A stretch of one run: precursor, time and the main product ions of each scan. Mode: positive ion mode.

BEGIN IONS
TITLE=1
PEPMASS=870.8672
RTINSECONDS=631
870.8669 100
614.6255 21
605.5477 3
586.5906 1
578.5385 2
577.5176 10
575.6899 1
551.5020 8
549.4860 3
392.3910 2
313.2744 1
265.2528 2
264.2697 23
239.2370 2
END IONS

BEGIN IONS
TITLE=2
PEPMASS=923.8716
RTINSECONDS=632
920.8726 10
908.7798 100
906.7455 17
905.7901 10
905.6912 22
626.5275 8
625.5282 19
604.5374 12
602.5142 18
599.5012 12
578.5345 14
575.5148 8
264.2938 7
263.2571 9
END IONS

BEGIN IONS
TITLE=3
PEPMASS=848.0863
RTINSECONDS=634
829.7048 14
602.5499 12
602.5199 22
588.5471 16
577.5121 35
576.5131 47
575.5104 35
565.5133 15
551.5287 15
550.4935 100
549.4860 55
548.5065 15
548.4885 28
547.4837 15
END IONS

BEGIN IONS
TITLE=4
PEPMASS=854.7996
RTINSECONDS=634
854.8016 100
608.5682 2
607.5546 2
581.5309 32
580.5286 48
579.5280 34
578.5216 13
577.5208 2
555.5161 12
554.5158 22
553.5095 16
552.5269 3
552.5059 6
551.5016 4
END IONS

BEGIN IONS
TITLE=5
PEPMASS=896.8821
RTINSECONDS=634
896.8834 100
879.7426 1
640.6396 1
614.6246 12
612.6092 8
599.4996 1
392.3898 2
264.2696 12
262.2542 9
END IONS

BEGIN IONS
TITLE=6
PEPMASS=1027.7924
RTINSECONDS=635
1027.7910 50
681.5848 4
629.5891 3
629.5526 11
603.5309 3
195.0367 100
168.9861 2
116.9703 10
END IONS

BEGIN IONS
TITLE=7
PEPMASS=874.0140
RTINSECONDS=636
856.7681 10
856.7415 25
838.7340 8
602.5251 17
601.5207 13
600.5078 66
599.5040 28
591.5349 11
578.5214 9
577.5486 9
576.5076 100
575.5055 64
574.4927 15
573.4910 9
END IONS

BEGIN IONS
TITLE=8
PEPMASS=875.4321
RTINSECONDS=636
603.5712 10
603.5339 50
602.5201 9
601.5479 6
601.5201 45
600.5016 6
579.5312 21
578.5229 6
577.5224 100
576.5302 7
576.5009 7
575.5290 7
575.5055 66
573.4803 7
END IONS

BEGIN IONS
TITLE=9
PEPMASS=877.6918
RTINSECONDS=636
875.0168 4
860.7799 8
606.5523 4
605.5521 2
604.5393 100
603.5358 66
580.5389 46
579.5350 29
578.5228 99
577.5192 75
576.5080 54
575.5049 36
265.2528 3
263.2368 3
END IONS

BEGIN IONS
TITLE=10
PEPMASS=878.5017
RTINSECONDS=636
861.7833 2
860.7836 3
606.5559 3
605.5420 42
604.5396 94
603.5362 41
581.5412 13
580.5391 39
579.5294 55
578.5233 100
577.5185 65
576.5079 46
575.5045 21
265.2520 3
END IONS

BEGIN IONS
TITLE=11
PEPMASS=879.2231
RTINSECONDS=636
876.0193 3
861.7851 6
607.5560 3
606.5534 2
605.5432 96
604.5399 77
603.5366 19
581.5428 33
580.5386 32
579.5283 100
578.5237 85
577.5151 65
576.5086 39
575.5030 11
END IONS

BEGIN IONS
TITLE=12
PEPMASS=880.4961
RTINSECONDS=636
878.8113 17
862.7829 9
607.5523 18
606.5447 38
605.5424 77
604.5402 46
603.5356 11
582.5437 15
581.5425 46
580.5349 56
579.5259 100
578.5231 60
577.5107 49
576.5076 27
END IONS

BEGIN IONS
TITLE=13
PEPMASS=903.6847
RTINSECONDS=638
900.9556 5
886.7960 28
868.7858 5
630.5560 9
629.5514 5
606.5535 59
605.5506 64
604.5381 87
603.5341 100
602.5231 73
601.5195 72
576.5073 6
265.2529 5
263.2373 6
END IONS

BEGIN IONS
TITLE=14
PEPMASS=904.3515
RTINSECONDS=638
900.9528 2
886.7987 13
868.7859 2
630.5551 5
629.5517 2
606.5546 61
605.5517 35
604.5385 100
603.5357 59
602.5240 72
601.5208 37
576.5088 3
265.2532 3
263.2374 3
END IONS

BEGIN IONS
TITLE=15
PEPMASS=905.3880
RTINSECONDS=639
903.8246 2
887.7997 14
631.5595 3
630.5554 3
607.5579 49
606.5550 46
605.5434 100
604.5392 81
603.5297 76
602.5238 51
601.5199 15
576.5076 2
266.2556 2
265.2516 2
END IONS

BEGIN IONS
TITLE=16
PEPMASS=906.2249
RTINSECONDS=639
902.9496 3
888.8036 18
870.7898 3
632.5667 4
631.5588 4
608.5609 42
607.5577 54
606.5477 99
605.5425 100
604.5353 95
603.5285 70
602.5234 31
601.5192 6
576.5057 3
END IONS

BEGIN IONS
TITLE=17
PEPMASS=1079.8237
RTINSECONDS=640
1079.8274 67
1076.4886 1
195.0357 100
116.9684 7
END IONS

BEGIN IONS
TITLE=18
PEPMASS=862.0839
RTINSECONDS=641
844.7859 53
604.5282 45
603.5283 45
602.5225 43
590.5606 69
589.5536 20
588.5441 71
587.5420 33
577.5157 22
576.5074 37
564.5433 71
563.5428 42
562.5304 100
561.5267 49
END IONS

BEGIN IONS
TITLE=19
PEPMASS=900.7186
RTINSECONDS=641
883.7772 17
617.5492 5
605.5491 3
603.5353 70
602.5239 4
601.5209 100
599.5057 9
593.5476 4
591.5342 7
589.5173 4
577.5200 4
575.5032 3
265.2530 3
263.2381 2
END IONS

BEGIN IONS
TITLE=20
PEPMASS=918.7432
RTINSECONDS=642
901.8133 16
631.5593 6
630.5536 5
621.5735 30
620.5693 31
619.5599 100
618.5553 82
617.5506 36
605.5431 36
604.5384 37
603.5303 45
602.5236 29
601.5197 13
591.5275 5
END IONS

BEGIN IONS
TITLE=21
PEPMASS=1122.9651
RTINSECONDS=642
1122.9689 100
877.7355 5
851.7173 10
849.6977 18
825.6987 25
823.6821 6
801.6960 4
601.5196 13
599.5022 10
577.5180 3
575.5018 8
569.4589 5
547.4728 4
545.4581 4
END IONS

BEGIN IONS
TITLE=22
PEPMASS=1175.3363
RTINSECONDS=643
1175.3447 6
1157.9675 11
1140.0101 2
879.7457 10
877.7299 100
875.7188 4
853.7382 4
601.5183 6
599.5043 31
597.4899 21
573.4862 3
429.0866 2
371.1021 3
355.0729 4
END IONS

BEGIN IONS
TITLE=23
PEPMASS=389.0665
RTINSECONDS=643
389.0670 5
371.0561 17
329.0081 1
195.0372 100
152.9900 2
134.9793 5
116.9694 36
END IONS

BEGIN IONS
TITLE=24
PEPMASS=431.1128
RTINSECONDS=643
431.1110 6
237.0841 100
195.0369 78
166.0945 1
165.0909 3
152.9901 2
134.9804 5
116.9688 23
END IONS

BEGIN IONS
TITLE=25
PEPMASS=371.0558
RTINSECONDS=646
371.0611 38
355.0717 100
353.0484 6
329.0061 13
285.0161 6
281.0537 15
268.9461 5
266.9999 65
265.0258 6
250.9688 27
248.9861 5
195.0361 39
116.9693 24
73.0488 18
END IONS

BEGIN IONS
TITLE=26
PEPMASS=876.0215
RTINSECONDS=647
858.7637 19
690.6486 5
604.5365 9
603.5323 5
602.5239 99
601.5179 42
578.5239 79
577.5179 44
576.5065 100
575.5059 43
573.4875 3
339.2967 3
313.2769 2
263.2365 2
END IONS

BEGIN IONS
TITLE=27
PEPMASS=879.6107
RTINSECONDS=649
877.0294 2
862.7965 2
606.5557 100
605.5518 59
604.6430 1
580.5388 76
579.5352 50
578.5239 92
577.5209 62
552.5069 1
550.4922 1
267.2684 1
265.2520 2
239.2379 2
END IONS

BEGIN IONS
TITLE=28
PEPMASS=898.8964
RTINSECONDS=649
898.8954 69
881.7615 32
863.7489 3
642.6544 2
616.5031 3
615.5031 2
614.6259 12
603.5346 5
601.5197 100
600.5116 4
599.5045 55
577.5230 3
264.2695 14
263.2365 2
END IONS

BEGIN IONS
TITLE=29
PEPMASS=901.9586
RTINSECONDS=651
898.9444 3
884.7779 21
866.7696 2
628.5392 2
619.5639 2
604.5391 59
603.5364 33
602.5234 100
601.5203 48
600.5088 8
599.5058 3
339.2889 1
265.2525 2
263.2374 2
END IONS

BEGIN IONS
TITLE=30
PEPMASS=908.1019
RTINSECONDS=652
890.8204 6
634.5801 15
633.5738 13
632.5709 6
610.5765 21
609.5737 30
608.5632 75
607.5585 76
606.5492 100
605.5438 91
604.5395 46
603.5356 10
578.5190 13
577.5137 12
END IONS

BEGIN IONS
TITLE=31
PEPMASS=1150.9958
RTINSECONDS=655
1150.9998 100
1133.9657 4
879.7429 3
877.7311 20
853.7281 22
851.7167 14
829.7370 3
603.5386 3
601.5176 7
599.5032 7
597.4897 7
575.5065 5
573.4931 5
571.4739 3
END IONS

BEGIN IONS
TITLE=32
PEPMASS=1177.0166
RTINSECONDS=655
1177.0143 100
1159.9971 6
903.7479 5
879.7469 27
877.7281 17
855.7468 11
623.5009 2
601.5194 11
599.5059 10
597.4899 6
577.5200 4
575.5046 8
573.4868 3
549.4897 2
END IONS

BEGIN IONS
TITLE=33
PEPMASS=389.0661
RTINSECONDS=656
389.0662 5
371.0566 17
329.0088 2
195.0366 100
152.9896 2
134.9791 5
116.9689 33
END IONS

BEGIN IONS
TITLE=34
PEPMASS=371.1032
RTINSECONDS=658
371.1033 31
355.0720 75
353.0435 8
329.0092 26
310.9962 12
281.0524 13
268.9503 10
266.9995 47
265.0201 6
250.9671 11
195.0367 100
184.8570 6
116.9687 51
73.0487 15
END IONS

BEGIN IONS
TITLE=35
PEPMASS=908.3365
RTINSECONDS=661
904.9773 1
890.8265 2
634.5865 21
633.5827 9
608.5701 57
607.5675 28
606.5552 100
605.5519 52
604.6309 1
580.5372 2
579.5343 1
578.5237 17
577.5198 9
265.2526 1
END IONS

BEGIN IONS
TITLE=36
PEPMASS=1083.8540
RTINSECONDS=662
1083.8535 91
1080.5739 2
1080.4880 3
1023.7839 1
987.8593 3
827.7474 5
689.6302 2
195.0361 100
152.9854 2
134.9826 3
116.9675 8
END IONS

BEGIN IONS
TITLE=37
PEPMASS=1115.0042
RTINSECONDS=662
1114.9965 100
869.7625 4
855.7443 8
841.7292 32
817.7416 4
815.7190 9
601.5174 6
599.5045 4
587.5024 3
577.5209 6
575.5043 11
573.4919 4
563.5038 6
561.4861 8
END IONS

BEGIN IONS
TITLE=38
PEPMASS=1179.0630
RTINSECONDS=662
1161.9972 12
905.7654 8
881.7618 77
879.7467 100
877.7285 5
863.7490 4
861.7350 4
857.7608 4
603.5364 19
601.5204 49
599.5038 42
597.4889 13
577.5212 8
575.5030 12
END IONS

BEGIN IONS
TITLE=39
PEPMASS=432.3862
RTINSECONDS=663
432.3839 100
238.0879 19
237.0837 12
196.0399 9
195.0365 12
178.0945 2
168.0990 3
167.0968 8
167.0693 2
166.0941 8
165.0915 5
164.1165 3
134.9801 2
116.9694 5
END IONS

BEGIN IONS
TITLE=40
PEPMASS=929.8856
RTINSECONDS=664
912.8094 48
894.7356 26
878.7318 23
876.7279 15
632.5734 82
631.5689 34
630.5555 100
629.5502 42
628.5402 21
614.4962 14
604.5396 33
602.5222 59
601.5176 44
600.5079 30
END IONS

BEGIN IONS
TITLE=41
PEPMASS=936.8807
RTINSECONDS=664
936.8798 100
662.6101 4
639.6104 5
638.6071 8
637.6000 13
636.5917 13
635.5890 12
634.5848 8
633.5728 5
607.5541 7
606.5480 10
605.5453 7
578.5105 4
577.5120 4
END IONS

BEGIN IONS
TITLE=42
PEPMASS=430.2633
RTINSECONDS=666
412.3699 10
402.3491 9
219.1388 10
206.1267 9
205.1225 15
192.1098 8
191.1074 13
178.0935 8
177.0928 16
166.0942 50
165.0911 100
164.1155 10
163.1118 20
149.0969 11
END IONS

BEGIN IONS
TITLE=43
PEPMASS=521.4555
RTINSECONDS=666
521.4583 100
505.1225 8
505.1075 13
417.0383 14
343.0221 10
341.0156 7
328.9672 13
326.9678 6
283.0513 40
281.0525 43
267.0182 8
223.0649 12
207.0328 18
147.0689 7
END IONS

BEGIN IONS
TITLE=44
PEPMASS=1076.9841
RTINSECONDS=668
1076.9807 100
1059.9563 5
1029.8450 4
999.7985 4
991.8770 9
882.7631 7
803.7186 12
775.6890 3
577.5209 13
575.5054 12
551.5073 25
549.4922 12
547.4738 18
523.4743 19
END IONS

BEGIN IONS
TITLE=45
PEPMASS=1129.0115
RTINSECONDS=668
1129.0153 100
1111.9902 11
857.7627 4
855.7482 64
831.7477 13
829.7318 17
603.5370 6
601.5215 15
599.5057 11
577.5206 20
575.5060 41
573.4897 12
551.5063 5
549.4894 5
END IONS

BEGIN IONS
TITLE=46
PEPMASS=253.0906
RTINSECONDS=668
253.0897 9
195.0372 100
152.9884 3
134.9800 7
116.9684 78
114.9543 4
88.9389 3
59.0646 40
END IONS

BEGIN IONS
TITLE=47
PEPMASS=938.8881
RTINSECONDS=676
938.8944 100
850.6691 5
665.6306 5
664.6190 5
663.6243 7
639.6147 7
638.6059 10
637.6049 14
636.5925 9
635.5963 7
608.5669 4
607.5598 5
580.5310 5
579.5280 6
END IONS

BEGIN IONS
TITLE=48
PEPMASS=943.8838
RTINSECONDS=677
939.8445 100
926.8608 33
925.8528 10
687.6340 27
663.6262 32
661.6141 70
657.5856 14
646.6193 32
603.5403 39
599.5081 9
594.6004 10
593.5927 10
577.5193 9
575.5062 22
END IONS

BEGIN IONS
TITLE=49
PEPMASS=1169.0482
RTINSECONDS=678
1169.0447 100
895.7795 28
881.7717 5
871.7757 5
869.7606 15
857.7713 6
615.5337 7
613.5185 8
603.5364 7
601.5218 13
589.5235 4
587.5008 4
577.5208 13
575.5030 10
END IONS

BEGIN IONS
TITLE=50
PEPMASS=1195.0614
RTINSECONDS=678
1195.0625 100
1178.0315 3
1136.9965 6
1110.0240 1
907.7609 2
897.7943 14
895.7755 32
893.7694 2
617.5491 3
615.5367 8
613.5210 8
603.5321 6
601.5190 7
599.5039 2
END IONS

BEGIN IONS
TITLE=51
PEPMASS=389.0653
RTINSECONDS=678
389.0664 5
371.0562 17
329.0090 2
195.0368 100
152.9892 3
134.9793 5
116.9691 34
END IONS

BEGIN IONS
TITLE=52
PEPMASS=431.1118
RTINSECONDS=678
431.1124 6
237.0838 100
195.0366 70
166.0955 2
165.0924 2
152.9898 2
134.9794 3
116.9691 19
END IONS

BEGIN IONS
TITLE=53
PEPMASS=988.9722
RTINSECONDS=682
985.7828 7
971.8953 23
953.8856 4
717.6691 3
715.6537 3
691.6532 82
690.6498 67
689.6395 100
688.6348 70
687.6301 18
603.5285 70
602.5251 80
601.5206 28
263.2376 3
END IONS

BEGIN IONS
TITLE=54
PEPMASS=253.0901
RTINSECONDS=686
253.0918 9
195.0369 100
177.0271 1
152.9906 3
134.9791 7
116.9691 78
114.9531 3
88.9396 2
59.0646 42
END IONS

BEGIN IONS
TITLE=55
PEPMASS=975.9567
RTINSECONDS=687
702.6487 86
701.6459 29
688.6349 10
678.6501 100
677.6469 42
676.6340 77
675.6303 36
674.6203 34
673.6138 14
604.5405 60
603.5378 35
590.5270 10
576.5092 60
575.5052 43
END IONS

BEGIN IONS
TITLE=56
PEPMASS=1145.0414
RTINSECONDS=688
1145.0446 100
1128.0175 3
871.7821 21
857.7637 3
843.7435 3
703.6597 10
701.6431 9
615.5372 13
605.5490 4
603.5295 4
601.5217 10
591.5349 6
589.5217 7
577.5202 11
END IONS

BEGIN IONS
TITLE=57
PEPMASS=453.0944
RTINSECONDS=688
453.0959 32
366.9096 1
259.0644 100
258.2436 1
217.0192 44
END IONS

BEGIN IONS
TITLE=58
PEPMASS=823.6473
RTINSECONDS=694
823.6526 100
821.1438 1
821.0602 1
578.5240 8
577.5203 5
567.4056 1
552.5082 3
551.5012 2
550.4930 14
549.4885 7
524.4786 6
523.4731 4
522.4597 1
521.4571 1
END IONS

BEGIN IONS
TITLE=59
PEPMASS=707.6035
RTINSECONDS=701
707.6005 100
602.5178 5
483.3472 6
445.3668 19
441.3018 12
429.3829 9
429.3673 4
427.3577 11
413.3300 3
410.3332 7
409.3320 10
408.3220 6
205.1269 4
165.0919 15
END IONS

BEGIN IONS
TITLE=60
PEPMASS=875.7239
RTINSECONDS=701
858.7636 18
690.6501 4
604.5389 9
603.5344 4
602.5244 100
601.5197 48
599.5030 2
578.5240 80
577.5177 50
576.5090 94
575.5042 57
573.4884 2
265.2539 2
263.2374 3
END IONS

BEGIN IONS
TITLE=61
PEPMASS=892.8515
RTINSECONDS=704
892.8490 100
879.7404 14
619.5590 2
619.5261 2
612.6115 12
606.5617 1
605.5445 2
604.5376 2
593.5411 2
592.5447 2
591.5325 1
579.5320 1
577.5176 3
262.2532 10
END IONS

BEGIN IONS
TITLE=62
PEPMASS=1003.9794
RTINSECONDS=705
730.6815 22
729.6744 11
716.6674 8
706.6824 60
705.6767 27
704.6650 100
703.6609 35
702.6494 40
701.6473 20
618.5536 7
604.5395 60
603.5353 49
576.5057 18
575.5052 12
END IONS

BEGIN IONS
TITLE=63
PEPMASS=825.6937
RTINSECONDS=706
825.6954 100
597.4902 1
580.5600 1
580.5327 1
579.5358 1
569.4586 1
552.5085 44
551.5049 23
550.7544 1
550.4987 1
547.4753 1
525.4747 1
524.4760 1
523.4745 1
END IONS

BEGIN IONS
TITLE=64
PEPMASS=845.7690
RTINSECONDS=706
828.7170 43
827.6971 8
602.5229 12
601.5194 5
600.5082 66
599.5045 25
589.4825 8
574.4904 17
573.4897 8
550.4961 5
548.4758 100
547.4753 52
546.4659 10
545.4600 8
END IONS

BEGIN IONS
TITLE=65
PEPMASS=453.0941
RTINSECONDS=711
453.0901 11
261.1488 3
259.0652 100
217.0189 28
156.9586 1
END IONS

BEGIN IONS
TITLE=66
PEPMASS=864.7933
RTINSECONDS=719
864.7943 100
605.5474 4
601.5192 3
591.5345 18
577.5201 16
576.5109 2
575.5077 2
566.5269 2
565.5195 19
564.5125 4
563.5013 5
551.5019 2
549.4922 3
547.4740 2
END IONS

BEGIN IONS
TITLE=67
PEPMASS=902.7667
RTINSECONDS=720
899.9465 2
885.7904 9
867.7775 1
629.5541 2
605.5491 25
604.5403 9
603.5363 100
602.5253 16
601.5209 25
600.5097 1
577.5194 2
575.5038 2
339.2904 1
265.2526 2
END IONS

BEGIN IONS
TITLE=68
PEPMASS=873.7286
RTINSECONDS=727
870.9993 3
856.7491 39
838.7376 4
602.5230 19
601.5214 8
600.5089 61
599.5037 30
578.5236 4
577.5208 2
576.5090 100
575.5048 57
574.4919 21
573.4900 10
263.2373 3
END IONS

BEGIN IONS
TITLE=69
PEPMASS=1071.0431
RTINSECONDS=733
1067.5946 3
1053.9833 20
825.7750 3
799.7575 10
797.7422 100
773.7415 89
771.7261 60
769.7098 14
603.5373 33
601.5203 5
577.5193 3
575.5052 82
END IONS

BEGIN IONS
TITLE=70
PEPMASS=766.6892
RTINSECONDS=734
766.6943 100
625.5201 7
577.5202 28
549.4878 13
523.4682 2
521.4558 16
495.4423 6
493.4264 34
491.4141 2
469.4180 3
468.4218 3
467.4112 28
428.3682 2
184.0736 3
END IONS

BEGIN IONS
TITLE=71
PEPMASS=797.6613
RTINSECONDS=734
797.6583 100
795.2241 2
795.1588 3
656.5785 3
597.4788 2
580.5394 3
552.5095 30
551.5045 13
541.4299 2
524.4774 63
523.4731 29
496.4492 4
495.4456 2
184.0713 2
END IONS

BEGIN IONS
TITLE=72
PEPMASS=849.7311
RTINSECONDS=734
847.0751 2
832.7485 3
604.5385 14
603.5366 6
578.5240 16
577.5199 7
576.5089 100
575.5047 48
552.5082 39
551.5046 22
550.4923 30
549.4883 18
548.4769 3
547.4745 2
END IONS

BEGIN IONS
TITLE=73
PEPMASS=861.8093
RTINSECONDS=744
844.7454 27
676.6299 11
602.5236 100
601.5209 41
590.5234 15
588.5089 30
587.5034 15
576.5075 31
575.5046 19
574.4935 10
564.5071 99
563.5041 59
562.4919 91
561.4886 45
END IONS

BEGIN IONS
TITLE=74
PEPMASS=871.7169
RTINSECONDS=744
854.7335 46
615.4981 6
600.5088 68
599.5028 27
598.4932 15
597.4874 7
577.5195 4
576.5085 17
575.5061 11
574.4925 100
573.4887 48
572.4783 9
571.4717 5
550.4916 6
END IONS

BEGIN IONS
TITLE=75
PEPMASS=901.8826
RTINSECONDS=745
898.9311 4
884.7801 26
866.7703 3
628.5378 2
621.4875 2
604.5386 61
603.5350 35
602.5240 100
601.5209 56
600.5068 9
599.5049 4
339.2900 2
265.2522 2
263.2366 2
END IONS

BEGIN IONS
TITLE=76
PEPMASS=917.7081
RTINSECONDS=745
917.7112 100
905.7609 24
900.7934 1
827.6600 1
639.4961 1
618.5591 2
618.5328 1
617.5546 1
606.5536 2
604.5428 3
603.5321 1
602.5238 2
601.5193 2
59.0650 3
END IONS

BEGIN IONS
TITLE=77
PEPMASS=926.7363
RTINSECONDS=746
926.7376 100
923.8784 5
909.7946 55
891.7841 6
653.5500 20
629.5500 61
627.5353 61
625.5201 6
605.5515 21
604.5345 8
603.5359 22
601.5205 20
599.5031 16
577.5173 20
END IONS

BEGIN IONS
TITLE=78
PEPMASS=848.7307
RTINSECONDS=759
846.0811 2
831.7439 3
603.5356 15
602.5240 2
577.5201 17
576.5095 1
575.5056 100
574.4925 1
551.5051 43
550.4935 2
549.4893 32
548.4781 2
547.4739 3
263.2381 2
END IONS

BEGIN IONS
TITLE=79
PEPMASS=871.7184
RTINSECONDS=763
854.7350 42
836.7260 4
615.5001 7
602.5228 4
600.5079 54
599.5047 25
598.4920 13
597.4893 6
576.5084 14
575.5051 9
574.4906 100
573.4888 47
572.4756 6
550.4918 4
END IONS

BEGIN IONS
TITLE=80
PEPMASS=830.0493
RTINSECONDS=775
830.0474 4
812.0367 42
636.0192 10
618.0071 100
575.9598 2
515.9025 2
441.9881 23
END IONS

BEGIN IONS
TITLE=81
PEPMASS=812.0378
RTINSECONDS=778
812.0368 27
618.1847 1
618.0079 100
575.9616 4
533.9155 2
531.8978 2
515.9032 4
441.9879 12
355.8777 1
END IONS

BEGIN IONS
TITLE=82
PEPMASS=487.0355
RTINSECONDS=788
487.0372 8
468.8786 2
450.9579 2
445.9365 2
445.0407 2
445.0224 6
427.0846 2
427.0112 100
342.9182 2
324.9053 21
250.9875 3
232.9823 29
148.8880 5
146.8752 5
END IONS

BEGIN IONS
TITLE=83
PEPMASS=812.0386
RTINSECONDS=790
812.0349 29
751.8806 2
618.1897 1
618.0062 100
617.1909 1
575.9571 4
533.9218 1
531.8953 3
515.8997 4
441.9877 11
355.8790 1
339.8868 2
END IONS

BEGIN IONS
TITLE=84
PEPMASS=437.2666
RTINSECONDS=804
377.0695 31
332.9317 29
316.9861 17
272.9153 5
256.9661 82
232.9833 5
195.0366 100
116.9674 19
59.0634 71
END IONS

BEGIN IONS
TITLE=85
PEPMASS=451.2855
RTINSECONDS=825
451.2795 38
391.1103 7
391.0797 9
390.9735 100
306.8810 2
304.8679 5
284.9618 3
232.9846 7
214.9518 9
195.0361 42
143.1544 8
143.1195 3
116.9700 11
59.0642 32
END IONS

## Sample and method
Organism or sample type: Rattus norvegicus
Sample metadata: material: mammary gland fat pad; method: QTOF positive mode
Project: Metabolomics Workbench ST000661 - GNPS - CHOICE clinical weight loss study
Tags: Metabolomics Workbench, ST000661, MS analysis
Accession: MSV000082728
